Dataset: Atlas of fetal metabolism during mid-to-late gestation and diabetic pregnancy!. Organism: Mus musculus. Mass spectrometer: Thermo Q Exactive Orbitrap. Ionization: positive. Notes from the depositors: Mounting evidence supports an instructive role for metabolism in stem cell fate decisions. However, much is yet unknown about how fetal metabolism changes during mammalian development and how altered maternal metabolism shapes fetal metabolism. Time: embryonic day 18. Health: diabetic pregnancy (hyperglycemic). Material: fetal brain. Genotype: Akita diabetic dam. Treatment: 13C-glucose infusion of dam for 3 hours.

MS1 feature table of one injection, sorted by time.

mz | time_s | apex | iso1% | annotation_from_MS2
195.0424 | 513 | 2.4e5 | - |
191.0661 | 516 | 2.9e5 | 9 |
126.1027 | 519 | 1.3e6 | 7 | C6H12N3+
569.0550 | 519 | 4.9e5 | 15 |
325.0918 | 525 | 3.4e5 | 8 |
400.1447 | 525 | 3.2e5 | - |
142.0263 | 529 | 2.0e7 | 2 |
156.0767 | 529 | 3.8e6 | 6 | histidine, C6H9N3O2 [M+H]+
283.0450 | 529 | 3.6e6 | 4 | C4H17N2O8P2+
424.0638 | 529 | 1.5e6 | 7 |
565.0829 | 529 | 6.2e5 | 10 |
706.1021 | 529 | 3.0e5 | 14 |
353.1135 | 532 | 9.3e5 | 8 |
164.0082 | 532 | 2.7e5 | - |
276.1550 | 532 | 2.4e5 | - |
223.0744 | 538 | 7.8e5 | 9 |
338.0757 | 538 | 6.8e5 | 9 |
268.1022 | 538 | 6.5e5 | 9 | C9H18NO8+
324.0585 | 541 | 3.0e5 | 11 |
212.0948 | 544 | 2.1e7 | 8 | C7H18NO4S+
203.0524 | 544 | 6.3e6 | 7 |
171.1127 | 544 | 1.4e6 | 8 | C8H15N2O2+
244.0789 | 544 | 1.4e6 | 8 |
383.1152 | 544 | 9.5e5 | 13 |
120.0657 | 544 | 3.8e5 | 5 |
219.0263 | 544 | 3.2e5 | 6 |
198.0971 | 547 | 6.2e6 | 7 |
279.0471 | 547 | 8.5e5 | 7 |
194.0845 | 547 | 4.0e5 | 8 |
239.1386 | 547 | 3.6e5 | - | C12H19N2O3+
402.0555 | 547 | 3.1e5 | 17 |
447.0669 | 550 | 1.4e6 | 12 |
278.0631 | 550 | 3.3e5 | 16 |
261.0367 | 553 | 6.3e5 | 15 |
243.0262 | 553 | 3.6e5 | 17 |
273.0366 | 557 | 2.6e5 | 25 |
104.1073 | 560 | 2.6e6 | - |
205.1546 | 560 | 6.0e5 | 9 | C9H21N2O3+
191.0661 | 560 | 2.6e5 | 10 |
291.1294 | 566 | 3.3e5 | - |
584.0879 | 566 | 3.2e5 | 38 |
405.0087 | 569 | 2.4e5 | 10 |
104.1073 | 573 | 2.4e7 | 0 |
508.0024 | 573 | 1.9e6 | 13 |
422.0353 | 573 | 5.0e5 | 11 |
427.0945 | 573 | 4.9e5 | 15 |
570.9981 | 573 | 3.3e5 | 29 |
105.1106 | 576 | 1.4e6 | 2 |
364.0645 | 576 | 9.5e5 | 10 |
621.3182 | 576 | 2.8e5 | - |
104.1191 | 576 | 2.7e5 | - |
175.1440 | 579 | 1.9e6 | 8 | C8H19N2O2+
242.6416 | 579 | 2.5e5 | 20 |
278.0631 | 582 | 9.6e5 | 15 |
261.0366 | 582 | 5.6e5 | 13 |
225.0156 | 582 | 2.7e5 | 16 |
243.0738 | 586 | 6.4e5 | - |
366.1501 | 589 | 2.5e6 | 15 |
350.1551 | 589 | 5.4e5 | 12 |
709.9339 | 589 | 2.3e5 | - |
305.0974 | 592 | 1.6e7 | 13 |
631.1696 | 592 | 3.0e6 | 27 | C22H32N4NaO16+
327.0793 | 592 | 1.8e6 | 13 |
148.0603 | 592 | 1.3e6 | 6 |
408.1606 | 592 | 1.1e6 | 18 |
609.1878 | 592 | 6.5e5 | 24 |
626.2143 | 592 | 2.7e5 | 25 |
475.2028 | 592 | 2.7e5 | 19 |
343.0532 | 596 | 3.6e5 | 14 |
203.1502 | 599 | 2.4e6 | 9 | C8H19N4O2+
118.0864 | 609 | 7.1e5 | - |
613.1583 | 612 | 5.8e6 | 27 |
307.0828 | 612 | 1.8e6 | 24 |
635.1407 | 612 | 5.7e5 | 27 |
263.0870 | 622 | 3.0e5 | 11 |
103.0870 | 622 | 2.6e5 | 4 |
112.0872 | 625 | 2.9e5 | 5 |
444.0308 | 636 | 6.2e5 | 12 |
189.1596 | 642 | 5.5e6 | 10 | C9H21N2O2+
215.0159 | 642 | 2.8e5 | - |
191.1389 | 653 | 1.5e6 | 9 |
133.0971 | 659 | 5.7e6 | 9 |
116.0708 | 659 | 1.3e6 | 8 | C5H9NO2 [M+H]+
115.0868 | 659 | 4.8e5 | 8 |
189.1345 | 677 | 4.9e5 | 7 | Targinine, C7H16N4O2 [M+H]+
161.1283 | 681 | 5.1e6 | 8 | N-Methyllysine, C7H16N2O2 [M+H]+
137.0709 | 705 | 3.3e5 | - |
246.1809 | 719 | 2.9e6 | 11 | C11H24N3O3+
169.0946 | 722 | 1.7e6 | - |
191.0765 | 722 | 3.3e5 | 9 |
315.1997 | 722 | 3.2e5 | 11 |
147.1126 | 725 | 3.9e7 | 5 |
148.1159 | 725 | 2.7e6 | - |
130.0863 | 725 | 2.2e6 | 8 | C6H12NO2+
358.1999 | 725 | 2.2e6 | 13 |
293.2177 | 725 | 1.6e6 | 14 |
147.0928 | 729 | 3.6e5 | 7 |
147.1607 | 729 | 2.9e5 | 7 |
147.1063 | 729 | 2.4e5 | - |
468.1815 | 738 | 4.4e6 | 19 |
789.2505 | 738 | 2.4e5 | 33 |
322.0761 | 741 | 1.5e7 | 12 | C11H16NO10+
344.0581 | 741 | 2.5e6 | 12 | C11H15NNaO10+
665.1273 | 741 | 1.8e6 | 26 |
660.1718 | 741 | 7.3e5 | 25 | C22H34N3O20+
425.1392 | 741 | 5.6e5 | 15 |
360.0319 | 741 | 5.5e5 | 14 |
304.0657 | 741 | 4.9e5 | 12 |
555.1457 | 741 | 3.6e5 | 19 |
339.1026 | 741 | 2.6e5 | 15 |
175.1104 | 751 | 2.8e5 | - |
175.0940 | 754 | 2.8e5 | 9 |
175.1187 | 758 | 3.8e7 | 8 | Arginine, C6H14N4O2 [M+H]+
176.1163 | 758 | 5.6e5 | 11 |
386.2059 | 758 | 3.3e5 | 13 |
197.1007 | 761 | 4.1e5 | 8 | Arginine, C6H14N4O2 [M+Na]+
189.1345 | 784 | 1.9e6 | 8 | Homoarginine, C7H16N4O2 [M+H]+
274.9097 | 993 | 3.2e5 | 3 |
318.8995 | 993 | 2.9e5 | 4 |
234.9175 | 997 | 5.7e5 | 2 |
296.9176 | 997 | 3.5e5 | 3 |
128.9535 | 1000 | 3.0e6 | 1 |
168.9458 | 1000 | 1.5e6 | 1 |
234.0767 | 1000 | 3.8e5 | 7 |
184.9198 | 1007 | 6.8e5 | - |
250.8912 | 1007 | 2.7e5 | - |
144.9273 | 1010 | 3.0e6 | 1 |
94.9300 | 1014 | 1.0e6 | - |
200.8937 | 1014 | 6.7e5 | - |
78.9562 | 1017 | 7.7e5 | - |
282.8391 | 1017 | 2.5e5 | - |
160.9012 | 1020 | 4.1e6 | 1 |
216.8675 | 1020 | 6.0e5 | - |
176.8751 | 1024 | 5.6e6 | 1 |
138.9193 | 1024 | 7.6e5 | - |
96.9281 | 1024 | 4.8e5 | - |
276.8311 | 1024 | 4.7e5 | 3 |
260.8572 | 1024 | 3.1e5 | - |
298.8129 | 1024 | 3.1e5 | - |
338.8313 | 1024 | 2.8e5 | - |
232.8414 | 1024 | 2.7e5 | - |
94.9300 | 1027 | 2.9e6 | - |
250.0506 | 1027 | 1.2e6 | 7 | C7H17KNO4S+
118.0864 | 1125 | 6.4e5 | - | C5H12NO2+
149.1171 | 1303 | 3.9e5 | - | C7H17O3+
276.1953 | 1375 | 7.5e5 | 17 | C17H26NO2+
234.0767 | 1375 | 4.3e5 | 7 |
149.1171 | 1378 | 4.9e5 | - | C7H17O3+
214.0904 | 1378 | 4.2e5 | 7 |
228.1955 | 1378 | 2.8e5 | 14 | C13H26NO2+
202.1799 | 1388 | 5.4e5 | 12 |
274.2734 | 1391 | 3.7e5 | 18 |
246.2423 | 1391 | 2.7e5 | 14 | C14H32NO2+
